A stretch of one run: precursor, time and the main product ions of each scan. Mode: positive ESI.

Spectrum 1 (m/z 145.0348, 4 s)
Mz=62.929 | ab=44
Mz=84.959 | ab=143
Mz=97.007 | ab=56
Mz=104.008 | ab=51
Mz=118.967 | ab=20
Mz=121.966 | ab=202
Mz=122.019 | ab=1000

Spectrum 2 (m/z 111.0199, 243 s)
Mz=69.934 | ab=78
Mz=70.942 | ab=799
Mz=70.958 | ab=180
Mz=87.004 | ab=268
Mz=88.004 | ab=1000
Mz=88.952 | ab=294
Mz=89.002 | ab=201
Mz=96.009 | ab=53
Mz=97.009 | ab=401
Mz=98.007 | ab=178

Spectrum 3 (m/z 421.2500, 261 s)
Mz=109.878 | ab=18
Mz=298.094 | ab=23
Mz=403.246 | ab=252
Mz=421.256 | ab=1000

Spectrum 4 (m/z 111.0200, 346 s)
Mz=70.942 | ab=217
Mz=70.958 | ab=40
Mz=77.999 | ab=77
Mz=78.999 | ab=37
Mz=87.004 | ab=448
Mz=88.004 | ab=1000
Mz=88.952 | ab=81
Mz=89.002 | ab=261
Mz=97.009 | ab=485
Mz=98.007 | ab=112

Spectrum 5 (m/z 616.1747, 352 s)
Mz=117.071 | ab=55
Mz=266.991 | ab=62
Mz=419.489 | ab=72
Mz=498.153 | ab=75
Mz=557.163 | ab=428
Mz=558.167 | ab=100
Mz=616.172 | ab=1000

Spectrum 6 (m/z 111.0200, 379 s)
Mz=70.942 | ab=198
Mz=70.958 | ab=33
Mz=77.999 | ab=70
Mz=87.004 | ab=517
Mz=88.004 | ab=1000
Mz=88.952 | ab=71
Mz=89.002 | ab=228
Mz=96.009 | ab=38
Mz=97.009 | ab=431
Mz=98.007 | ab=96

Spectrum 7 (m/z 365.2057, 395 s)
Mz=62.057 | ab=17
Mz=62.982 | ab=94
Mz=84.891 | ab=19
Mz=126.022 | ab=29
Mz=177.153 | ab=20
Mz=253.080 | ab=36
Mz=347.194 | ab=82
Mz=365.205 | ab=1000

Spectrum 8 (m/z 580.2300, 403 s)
Mz=143.070 | ab=87
Mz=181.929 | ab=101
Mz=183.945 | ab=69
Mz=217.106 | ab=137
Mz=227.935 | ab=712
Mz=256.937 | ab=157
Mz=280.299 | ab=108
Mz=283.961 | ab=1000
Mz=313.969 | ab=78
Mz=550.221 | ab=80

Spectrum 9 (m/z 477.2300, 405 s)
Mz=136.931 | ab=281
Mz=137.000 | ab=108
Mz=154.941 | ab=750
Mz=155.010 | ab=201
Mz=172.952 | ab=749
Mz=210.967 | ab=442
Mz=228.979 | ab=469
Mz=340.292 | ab=85
Mz=459.219 | ab=108
Mz=477.228 | ab=1000

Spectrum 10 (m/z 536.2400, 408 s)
Mz=133.863 | ab=60
Mz=195.945 | ab=208
Mz=213.955 | ab=1000
Mz=269.981 | ab=463

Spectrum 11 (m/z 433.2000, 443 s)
Mz=72.937 | ab=91
Mz=90.947 | ab=77
Mz=95.085 | ab=47
Mz=113.000 | ab=478
Mz=169.026 | ab=977
Mz=178.979 | ab=77
Mz=357.150 | ab=72
Mz=359.166 | ab=1000
Mz=360.169 | ab=144
Mz=415.192 | ab=55

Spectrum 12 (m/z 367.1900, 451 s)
Mz=116.972 | ab=285
Mz=131.000 | ab=127
Mz=158.995 | ab=339
Mz=173.010 | ab=377
Mz=174.990 | ab=441
Mz=185.010 | ab=125
Mz=189.005 | ab=294
Mz=302.149 | ab=111
Mz=303.146 | ab=1000
Mz=321.156 | ab=593

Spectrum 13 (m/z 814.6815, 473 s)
Mz=60.081 | ab=21
Mz=86.096 | ab=129
Mz=124.999 | ab=22
Mz=146.981 | ab=98
Mz=184.073 | ab=1000
Mz=252.269 | ab=27
Mz=264.268 | ab=246
Mz=282.277 | ab=22

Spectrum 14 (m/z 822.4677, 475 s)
Mz=86.096 | ab=192
Mz=88.997 | ab=48
Mz=184.073 | ab=1000
Mz=208.781 | ab=47
Mz=327.226 | ab=241
Mz=334.113 | ab=48
Mz=718.527 | ab=44
Mz=772.147 | ab=52

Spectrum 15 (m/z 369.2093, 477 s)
Mz=90.932 | ab=27
Mz=90.990 | ab=25
Mz=157.024 | ab=29
Mz=213.129 | ab=26
Mz=255.186 | ab=31
Mz=302.758 | ab=31
Mz=369.210 | ab=1000

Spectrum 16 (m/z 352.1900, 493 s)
Mz=72.937 | ab=57
Mz=190.909 | ab=48
Mz=307.133 | ab=295
Mz=309.150 | ab=404
Mz=311.165 | ab=312
Mz=325.148 | ab=55
Mz=327.162 | ab=161
Mz=329.176 | ab=1000
Mz=330.180 | ab=59
Mz=347.188 | ab=347

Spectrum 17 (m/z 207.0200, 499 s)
Mz=84.960 | ab=41
Mz=113.963 | ab=23
Mz=115.964 | ab=1000
Mz=116.971 | ab=44
Mz=133.974 | ab=261
Mz=148.087 | ab=24
Mz=156.990 | ab=50
Mz=165.114 | ab=51
Mz=165.991 | ab=50
Mz=184.001 | ab=120

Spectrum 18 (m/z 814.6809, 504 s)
Mz=86.096 | ab=129
Mz=125.000 | ab=25
Mz=184.073 | ab=1000
Mz=185.076 | ab=32
Mz=252.268 | ab=64
Mz=264.268 | ab=322

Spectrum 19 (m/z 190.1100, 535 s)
Mz=148.087 | ab=219
Mz=149.081 | ab=222
Mz=173.082 | ab=164
Mz=190.109 | ab=1000

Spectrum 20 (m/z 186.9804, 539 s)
Mz=83.085 | ab=251
Mz=88.021 | ab=1000
Mz=107.893 | ab=59
Mz=122.964 | ab=136

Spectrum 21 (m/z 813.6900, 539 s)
Mz=81.070 | ab=31
Mz=86.096 | ab=141
Mz=95.085 | ab=32
Mz=125.000 | ab=31
Mz=184.073 | ab=1000
Mz=185.075 | ab=27
Mz=207.998 | ab=29
Mz=264.268 | ab=112
Mz=266.284 | ab=30
Mz=284.295 | ab=62

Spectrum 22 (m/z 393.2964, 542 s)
Mz=109.101 | ab=128
Mz=149.023 | ab=103
Mz=277.955 | ab=63
Mz=299.885 | ab=52
Mz=343.239 | ab=51
Mz=393.296 | ab=1000

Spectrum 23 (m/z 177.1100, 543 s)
Mz=88.021 | ab=122
Mz=103.909 | ab=55
Mz=119.049 | ab=122
Mz=135.066 | ab=73
Mz=135.091 | ab=60
Mz=136.086 | ab=103
Mz=149.082 | ab=83
Mz=153.936 | ab=147
Mz=177.113 | ab=1000

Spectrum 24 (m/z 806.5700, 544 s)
Mz=67.054 | ab=37
Mz=72.059 | ab=28
Mz=86.096 | ab=234
Mz=124.999 | ab=43
Mz=128.866 | ab=30
Mz=146.981 | ab=196
Mz=184.073 | ab=1000
Mz=264.268 | ab=120
Mz=399.903 | ab=29
Mz=661.785 | ab=29

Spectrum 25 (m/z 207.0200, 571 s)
Mz=83.060 | ab=27
Mz=115.964 | ab=1000
Mz=133.974 | ab=239
Mz=156.991 | ab=25
Mz=165.113 | ab=113
Mz=165.990 | ab=81
Mz=184.001 | ab=89

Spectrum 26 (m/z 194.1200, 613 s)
Mz=58.065 | ab=255
Mz=86.006 | ab=60
Mz=128.063 | ab=74
Mz=135.044 | ab=477
Mz=152.080 | ab=59
Mz=194.117 | ab=1000

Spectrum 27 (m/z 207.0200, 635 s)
Mz=115.964 | ab=1000
Mz=122.924 | ab=25
Mz=133.974 | ab=270
Mz=156.990 | ab=49
Mz=165.113 | ab=33
Mz=165.991 | ab=72
Mz=184.001 | ab=141

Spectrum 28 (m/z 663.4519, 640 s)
Mz=57.070 | ab=326
Mz=69.102 | ab=39
Mz=103.999 | ab=50
Mz=327.077 | ab=308
Mz=383.141 | ab=406
Mz=439.204 | ab=468
Mz=495.264 | ab=1000
Mz=496.271 | ab=60
Mz=551.329 | ab=220
Mz=607.387 | ab=74

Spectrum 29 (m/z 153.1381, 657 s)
Mz=112.018 | ab=28
Mz=153.138 | ab=1000

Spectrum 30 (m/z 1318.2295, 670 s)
Mz=67.083 | ab=77
Mz=125.167 | ab=86
Mz=186.117 | ab=72
Mz=248.878 | ab=81
Mz=288.012 | ab=81
Mz=470.488 | ab=78
Mz=606.557 | ab=103
Mz=670.607 | ab=1000
Mz=671.608 | ab=120
Mz=895.766 | ab=85

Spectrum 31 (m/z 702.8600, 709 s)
Mz=86.096 | ab=106
Mz=90.976 | ab=293
Mz=158.964 | ab=213
Mz=184.073 | ab=1000
Mz=185.075 | ab=56
Mz=226.952 | ab=293
Mz=246.868 | ab=45
Mz=258.734 | ab=48
Mz=278.078 | ab=46
Mz=533.099 | ab=50

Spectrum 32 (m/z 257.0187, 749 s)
Mz=72.937 | ab=135
Mz=111.089 | ab=1000
Mz=178.892 | ab=233
Mz=189.032 | ab=385
Mz=195.895 | ab=361
Mz=213.906 | ab=281
Mz=224.897 | ab=97
Mz=251.848 | ab=100
Mz=251.884 | ab=160
Mz=252.847 | ab=106

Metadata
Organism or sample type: Mus musculus
Mass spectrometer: Q Exactive
Preparation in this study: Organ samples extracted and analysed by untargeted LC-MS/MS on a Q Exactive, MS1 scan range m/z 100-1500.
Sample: sex: female
Dataset: ABX 3D Mouse Plates 22-28
